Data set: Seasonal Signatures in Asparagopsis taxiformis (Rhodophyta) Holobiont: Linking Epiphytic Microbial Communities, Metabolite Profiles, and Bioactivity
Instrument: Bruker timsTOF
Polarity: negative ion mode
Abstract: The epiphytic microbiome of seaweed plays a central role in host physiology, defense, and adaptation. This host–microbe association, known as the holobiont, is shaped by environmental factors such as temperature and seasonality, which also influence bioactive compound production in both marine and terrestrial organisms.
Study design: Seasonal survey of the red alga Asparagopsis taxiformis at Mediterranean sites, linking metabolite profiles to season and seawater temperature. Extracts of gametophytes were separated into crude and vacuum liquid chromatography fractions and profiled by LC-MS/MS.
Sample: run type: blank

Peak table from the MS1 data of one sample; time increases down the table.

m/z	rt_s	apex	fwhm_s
368.884	410	1.5e3	31
373.885	414	1.4e3	11
457.125	414	1.3e3	6
145.971	418	1.2e3	8
450.832	421	1.5e3	34
144.965	425	1.4e3	22
248.895	426	1.1e3	5
145.971	431	1.2e3	11
540.818	433	1.5e3	81
628.770	434	1.4e3	13
178.903	438	1.6e3	15
144.965	445	1.3e3	20
390.311	450	1.3e3	5
474.849	452	1.4e3	6
354.860	453	1.4e3	22
184.968	454	1.4e3	20
394.853	464	1.5e3	12
328.889	466	1.4e3	20
261.060	469	1.3e3	15
641.176	471	1.1e3	8
288.888	477	1.5e3	69
354.860	478	1.5e3	28
184.968	478	1.2e3	11
405.157	478	1.2e3	10
641.176	483	1.4e3	24
246.943	484	1.2e3	5
119.947	492	1.3e3	21
144.965	496	1.4e3	23
261.059	497	1.2e3	15
345.283	498	1.4e3	18
138.910	510	1.2e3	12
470.243	511	1.5e3	42
429.214	515	1.4e3	25
144.965	521	1.6e3	35
261.060	524	1.2e3	16
447.255	527	1.5e3	8
365.218	527	1.5e3	10
475.253	528	1.6e3	20
654.605	529	1.3e3	35
443.142	537	1.3e3	13
411.259	540	1.5e3	24
411.170	540	1.4e3	14
523.216	542	1.2e3	9
367.163	543	1.4e3	44
448.242	545	1.2e3	7
797.544	558	1.4e3	18
798.551	558	1.3e3	29
703.299	560	1.5e3	17
118.927	564	1.4e3	19
411.259	565	1.2e3	8
457.258	566	1.4e3	41
236.105	573	1.3e3	13
411.169	576	1.2e3	13
565.246	582	1.2e3	15
812.516	595	1.5e3	34
776.543	597	1.4e3	11
294.179	600	1.5e3	46
382.377	604	1.4e3	15
570.332	607	1.5e3	17
850.506	608	1.2e3	15
645.512	612	1.2e3	8
126.922	621	1.3e3	23
526.313	622	1.4e3	17
484.306	626	1.4e3	9
469.230	634	1.5e3	9
545.211	634	1.2e3	11
378.296	634	1.1e3	17
652.607	639	1.4e3	32
523.338	639	1.2e3	15
339.327	647	1.3e3	17
954.599	652	1.5e3	9
311.169	654	1.5e3	23
425.186	656	1.4e3	28
629.369	656	1.2e3	13
591.431	658	1.5e3	36
779.517	658	1.5e3	21
444.143	658	1.4e3	23
469.287	658	1.4e3	43
671.351	658	1.4e3	22
744.635	658	1.3e3	37
605.447	660	1.5e3	32
236.106	660	1.5e3	64
527.447	660	1.5e3	31
771.654	660	1.4e3	37
421.281	660	1.3e3	9
531.373	662	1.6e3	43
898.562	662	1.5e3	16
480.308	664	1.4e3	17
171.139	666	1.6e3	57
502.419	666	1.4e3	7
124.924	667	1.5e3	44
277.183	667	1.4e3	9
438.440	669	1.3e3	6
172.911	673	1.3e3	9
254.986	676	1.5e3	9
708.251	682	1.4e3	8
666.304	683	1.5e3	5
101.934	689	1.4e3	30
275.055	690	1.1e3	12
314.894	696	1.4e3	14
374.861	698	1.6e3	8
382.842	701	1.3e3	6
384.836	703	1.3e3	5
256.923	703	1.2e3	10
156.955	707	1.5e3	15
680.621	710	1.2e3	7
368.838	714	1.5e3	8
408.829	714	1.3e3	6
450.831	716	1.1e3	7
498.820	722	1.6e3	33
160.892	722	1.6e3	5
237.871	722	1.5e3	6
184.968	722	1.4e3	35
534.817	722	1.4e3	29
192.912	723	1.6e3	31
145.971	723	1.2e3	12
159.894	725	1.6e3	11
668.768	725	1.3e3	15
178.963	726	1.5e3	29
115.921	726	1.5e3	13
567.803	728	1.6e3	14
864.717	728	1.1e3	6
626.792	729	1.5e3	12
381.875	730	1.4e3	18
661.775	730	1.3e3	18
690.762	730	1.3e3	12
576.808	730	1.1e3	6
470.844	731	1.5e3	19
588.796	731	1.4e3	22
662.771	731	1.3e3	16
295.907	731	1.2e3	14
142.996	732	1.6e3	25
779.731	732	1.4e3	10
630.781	732	1.4e3	8
328.892	733	1.5e3	16
597.799	733	1.4e3	4
348.389	733	1.2e3	9
385.871	735	1.5e3	17
679.772	735	1.4e3	11
526.830	735	1.3e3	11
604.784	735	1.2e3	8
732.752	735	1.2e3	16
596.786	736	1.5e3	30
758.752	736	1.5e3	20
702.749	736	1.3e3	12
555.810	739	1.6e3	18
410.861	740	1.3e3	8
429.847	741	1.5e3	14
638.774	741	1.2e3	12
323.884	742	1.4e3	15
492.812	743	1.3e3	24
154.948	750	1.5e3	23
142.996	751	1.3e3	15
472.818	751	1.3e3	27
406.849	754	1.4e3	10
340.878	755	1.2e3	15
452.818	760	1.3e3	9
384.824	764	1.3e3	10
460.813	769	1.3e3	8
440.819	769	1.1e3	10
398.844	778	1.3e3	9
318.877	783	1.5e3	35
154.947	791	1.2e3	9
176.895	795	1.2e3	16
142.996	803	1.3e3	22
204.971	805	1.6e3	56
304.901	808	1.5e3	26
476.837	810	1.3e3	11
472.988	822	1.6e3	5
447.009	822	1.4e3	5
416.900	829	1.3e3	14
390.832	831	1.1e3	6
350.839	832	1.5e3	14
246.943	833	1.6e3	29
288.888	833	1.4e3	26
546.826	836	1.6e3	26
319.232	848	1.4e3	4
535.212	857	1.3e3	7
118.952	862	1.2e3	6
430.250	862	1.2e3	22
680.619	864	1.4e3	18
299.045	864	1.3e3	21
489.269	867	1.6e3	34
475.386	868	1.4e3	9
687.579	868	1.4e3	10
700.324	869	1.4e3	20
789.529	870	1.6e3	15
449.294	870	1.5e3	19
240.079	875	1.5e3	34
702.597	876	1.3e3	15
716.596	876	1.1e3	9
429.214	877	1.3e3	11
196.902	882	1.1e3	8
354.859	890	1.4e3	12
